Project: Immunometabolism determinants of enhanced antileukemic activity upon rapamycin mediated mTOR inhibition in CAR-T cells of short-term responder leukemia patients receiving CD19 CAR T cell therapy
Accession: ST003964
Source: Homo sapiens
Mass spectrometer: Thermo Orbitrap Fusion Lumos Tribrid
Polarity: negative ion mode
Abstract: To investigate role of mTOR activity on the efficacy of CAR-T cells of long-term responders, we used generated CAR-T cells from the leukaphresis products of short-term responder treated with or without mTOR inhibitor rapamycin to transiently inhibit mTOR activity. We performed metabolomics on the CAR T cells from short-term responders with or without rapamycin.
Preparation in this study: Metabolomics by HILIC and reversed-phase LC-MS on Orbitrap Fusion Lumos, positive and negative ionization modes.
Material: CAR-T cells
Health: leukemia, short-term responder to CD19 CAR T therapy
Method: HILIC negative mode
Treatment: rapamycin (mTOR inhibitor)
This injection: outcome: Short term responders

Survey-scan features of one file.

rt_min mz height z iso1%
14.63 358.9439 4.3e4 - -
14.64 96.9762 1.3e5 - -
14.65 129.0557 2.2e5 - -
14.65 122.0248 6.9e4 - -
14.66 94.9806 1.4e5 - -
14.66 170.8333 4.3e4 - -
14.69 132.8679 2.5e5 - -
14.69 101.0244 2.1e5 - -
14.75 101.0244 2.1e5 - -
14.78 87.0088 2.0e5 - -
14.79 129.0557 2.3e5 - -
14.79 96.9762 1.3e5 - -
14.80 132.8679 2.5e5 - -
14.80 94.9806 1.5e5 - -
14.80 256.2364 8.2e4 - -
14.80 185.1184 6.3e4 - -
14.81 138.0197 1.4e5 - -
14.82 143.0714 1.3e5 - -
14.82 103.0401 1.1e5 - -
14.83 121.0295 2.6e5 - -
14.83 101.0244 2.2e5 - -
14.83 87.0088 2.0e5 - -
14.84 96.9762 1.4e5 - -
14.85 270.9259 4.9e4 - -
14.86 127.0401 4.4e4 - -
14.88 236.1054 5.5e4 - -
14.88 135.0452 4.8e4 - -
14.88 269.2122 4.8e4 - -
14.89 75.0088 4.4e5 - -
14.89 255.2330 4.3e5 - -
14.89 325.1845 1.8e5 - -
14.89 127.0013 1.2e5 - -
14.89 234.9209 7.6e4 - -
14.89 221.1547 5.6e4 - -
14.90 134.8653 1.9e5 - -
14.91 297.1531 6.8e4 1 18
14.91 223.0283 7.4e4 - -
14.92 311.1688 1.8e5 1 22
14.92 117.0557 7.0e4 - -
14.92 294.1793 6.2e4 - -
14.92 352.9281 6.2e4 - -
14.93 174.9540 1.2e5 - -
14.94 101.0244 2.1e5 - -
14.94 339.2001 9.6e4 - -
14.94 90.0278 5.5e4 - -
14.94 233.9243 5.2e4 - -
14.94 292.9459 5.2e4 - -
14.94 309.1710 5.1e4 - -
14.95 299.0062 2.2e5 - -
14.95 157.0870 1.1e5 1 10
14.95 286.8984 7.2e4 - -
14.95 223.0200 6.8e4 - -
14.95 165.0408 6.3e4 - -
14.96 239.0597 8.1e4 - -
14.96 381.0093 5.8e4 - -
14.97 210.9313 1.6e5 - -
14.97 96.9762 1.3e5 - -
14.97 98.9720 8.0e4 - -
14.98 232.9248 3.4e5 - -
14.98 208.9346 3.3e5 - -
14.98 286.9120 6.8e4 - -
14.98 235.9536 6.7e4 - -
14.98 122.0329 5.1e4 - -
14.98 314.9281 5.0e4 - -
14.98 292.8916 4.9e4 - -
14.98 199.1340 4.1e4 - -
14.99 115.0401 3.1e5 - -
15.00 122.0840 4.1e4 - -
15.01 100.0040 1.1e5 - -
15.02 90.0197 8.6e4 - -
15.03 138.0308 7.3e4 - -
15.03 127.0149 4.1e4 - -
15.05 85.0044 4.1e5 1 3
15.05 96.0091 2.3e5 1 5
15.05 88.0040 8.5e4 - -
15.05 132.0303 7.1e4 - -
15.05 100.9993 4.4e4 - -
15.06 112.0040 5.3e4 - -
15.06 115.0149 4.1e4 - -
15.08 72.9931 3.0e5 - -
15.08 80.0016 4.8e4 - -
15.08 208.9842 4.5e4 - -
15.09 114.0197 1.8e5 - -
15.10 102.0197 1.9e5 1 4
15.11 116.0353 1.4e5 - -
15.11 99.0281 7.8e4 - -
15.15 102.0197 1.6e5 - -
15.15 96.9602 6.8e4 - -
15.15 121.0294 4.9e4 - -
15.18 248.9733 6.1e4 - -
15.27 194.9465 1.3e5 - -
15.27 411.0073 1.1e5 - -
15.27 111.0088 7.5e4 - -
15.29 90.0098 4.4e5 - -
15.29 99.0200 4.3e5 - -
15.29 125.0356 4.1e5 1 5
15.29 121.0407 4.0e5 1 6
15.29 108.0203 3.9e5 1 4
15.29 86.0248 3.7e5 - -
15.29 111.0200 3.5e5 1 5
15.29 93.0094 3.4e5 1 5
15.29 113.0356 3.1e5 - -
15.29 137.0356 2.9e5 1 6
15.29 96.0091 2.9e5 - -
15.29 84.0091 2.5e5 - -
15.29 119.0251 2.2e5 - -
15.29 120.0203 2.0e5 - -
15.29 164.0465 2.0e5 1 7
15.29 152.0465 1.9e5 - -
15.29 127.0513 1.8e5 - -
15.29 123.0200 1.7e5 - -
15.29 81.0458 1.7e5 - -
15.29 146.0360 1.4e5 - -
15.29 138.0309 1.4e5 - -
15.29 110.0247 1.4e5 - -
15.29 150.0309 1.2e5 - -
15.29 97.0043 1.1e5 - -
15.29 173.0468 1.0e5 - -
15.29 155.0462 9.9e4 - -
15.29 100.0404 9.6e4 - -
15.29 179.0574 9.6e4 - -
15.29 94.0047 9.2e4 - -
15.29 141.0305 8.8e4 - -
15.29 79.0301 8.5e4 - -
15.29 80.0016 8.5e4 - -
15.29 124.0152 7.5e4 - -
15.29 149.0356 6.8e4 - -
15.29 147.0311 6.1e4 - -
15.29 167.0462 6.0e4 - -
15.29 126.0197 6.0e4 - -
15.29 103.0176 5.6e4 - -
15.29 94.0411 5.6e4 - -
15.29 159.0312 5.3e4 - -
15.29 96.0329 5.0e4 - -
15.29 129.0306 4.9e4 - -
15.29 153.0305 4.9e4 - -
15.29 87.0200 4.9e4 - -
15.29 194.0571 4.8e4 - -
15.29 168.0414 4.7e4 - -
15.29 96.0203 4.7e4 - -
15.29 143.0462 4.6e4 - -
15.29 100.9993 4.6e4 - -
15.29 118.0047 4.1e4 - -
15.29 202.0622 4.1e4 - -
15.29 116.0254 2.7e5 1 10
15.29 139.0513 2.6e5 1 6
15.29 131.0363 2.4e5 - -
15.29 140.0465 2.1e5 - -
15.29 74.0247 1.9e5 - -
15.29 104.0255 1.6e5 - -
15.29 160.0516 1.5e5 - -
15.29 89.0145 1.5e5 - -
15.29 112.0404 1.5e5 - -
15.29 169.0618 1.5e5 - -
15.29 161.0468 1.3e5 - -
15.29 187.0625 1.3e5 - -
15.29 151.0513 1.2e5 - -
15.29 126.0309 1.2e5 - -
15.29 135.0564 1.2e5 - -
15.29 82.0411 1.1e5 - -
15.29 128.0353 1.0e5 - -
15.29 108.0567 8.2e4 - -
15.29 101.0357 7.6e4 - -
15.29 111.0563 7.6e4 - -
15.29 135.0200 6.9e4 - -
15.29 176.0465 6.8e4 - -
15.29 132.0203 6.6e4 - -
15.29 142.0410 6.6e4 - -
15.29 135.0312 6.3e4 - -
15.29 121.0289 6.0e4 - -
15.29 141.0669 5.9e4 - -
15.29 72.0091 5.9e4 - -
15.29 137.0468 5.5e4 - -
15.29 115.0302 5.3e4 - -
15.29 143.0362 5.2e4 - -
15.29 188.0577 4.7e4 - -
15.30 124.0516 5.1e5 1 6
15.30 105.0459 4.6e5 1 8
15.30 110.0359 4.2e5 1 5
15.30 118.0411 3.2e5 1 8
15.30 163.0625 2.9e5 1 8
15.30 115.0513 1.8e5 - -
15.30 166.0621 1.7e5 - -
15.30 121.0519 1.6e5 - -
15.30 98.0359 1.6e5 - -
15.30 178.0622 1.5e5 - -
15.30 133.0407 1.5e5 - -
15.30 189.0782 1.4e5 - -
15.30 154.0622 1.2e5 - -
15.30 191.0574 9.4e4 - -
15.30 193.0730 9.4e4 - -
15.30 96.0567 7.8e4 - -
15.30 190.0622 7.1e4 - -
15.30 192.0779 7.0e4 - -
15.30 84.0203 6.6e4 - -
15.30 182.0571 5.5e4 - -
15.30 85.0407 5.4e4 - -
15.30 278.9873 5.2e4 - -
15.30 208.0727 5.1e4 - -
15.30 93.0458 5.0e4 - -
15.30 328.9842 5.0e4 - -
15.30 243.0062 4.9e4 - -
15.30 151.0625 4.9e4 - -
15.30 158.0359 4.8e4 - -
15.30 162.0309 4.8e4 - -
15.30 117.0458 4.8e4 - -
15.30 172.0516 4.7e4 - -
15.30 199.0624 4.6e4 - -
15.30 176.0829 4.4e4 - -
15.30 177.0417 4.4e4 - -
15.30 232.0840 4.1e4 - -
15.30 180.0414 4.1e4 - -
15.31 107.0363 4.9e5 1 5
15.31 130.0410 4.7e5 1 6
15.31 132.0567 4.5e5 1 7
15.31 145.0519 3.9e5 1 8
15.31 120.0567 3.7e5 1 6
15.31 123.0564 3.1e5 1 7
15.31 150.0672 2.6e5 - -
15.31 291.9887 2.2e5 - -
15.31 175.0625 2.0e5 1 8
15.31 162.0673 1.9e5 1 13
15.31 138.0672 1.9e5 - -
15.31 133.0519 1.7e5 - -
15.31 149.0468 1.5e5 - -
15.31 205.0730 1.3e5 - -
15.31 249.9781 1.2e5 - -
15.31 144.0567 1.2e5 - -
15.31 147.0676 1.1e5 - -
15.31 177.0781 1.0e5 - -
15.31 201.0781 8.4e4 - -
15.31 146.0723 8.2e4 - -
15.31 180.0778 7.5e4 - -
15.31 176.9359 7.1e4 - -
15.31 214.0733 7.0e4 - -
15.31 174.0672 6.8e4 - -
15.31 186.0785 6.6e4 - -
15.31 217.0729 6.2e4 - -
15.31 173.0831 6.1e4 - -
15.31 203.0574 6.1e4 - -
15.31 165.0781 5.9e4 - -
15.31 219.0886 5.6e4 - -
15.31 172.0628 5.4e4 - -
15.31 260.9967 5.2e4 - -
15.31 168.0778 5.1e4 - -
15.31 293.0030 5.0e4 - -
15.31 99.0088 4.9e4 - -
15.31 228.0890 4.5e4 - -
15.31 164.0828 4.4e4 - -
15.31 156.0567 4.3e4 - -
15.31 314.9056 4.2e4 - -
15.32 101.0608 2.8e5 1 7
15.32 157.0519 1.9e5 - -
15.32 171.0674 1.6e5 - -
15.32 159.0675 1.5e5 - -
15.32 192.0231 6.3e4 - -
15.32 83.0277 6.3e4 - -
15.32 216.0889 6.2e4 - -
15.32 198.0785 5.6e4 - -
15.32 103.0149 4.9e4 - -
15.32 185.0831 4.8e4 - -
15.32 190.0734 4.6e4 - -
15.32 149.0549 4.2e4 - -
15.32 184.0628 4.1e4 - -
15.33 198.9179 6.2e4 - -
15.33 342.9999 4.3e4 - -
15.34 112.0152 1.3e5 1 14
15.34 157.1234 4.5e4 - -
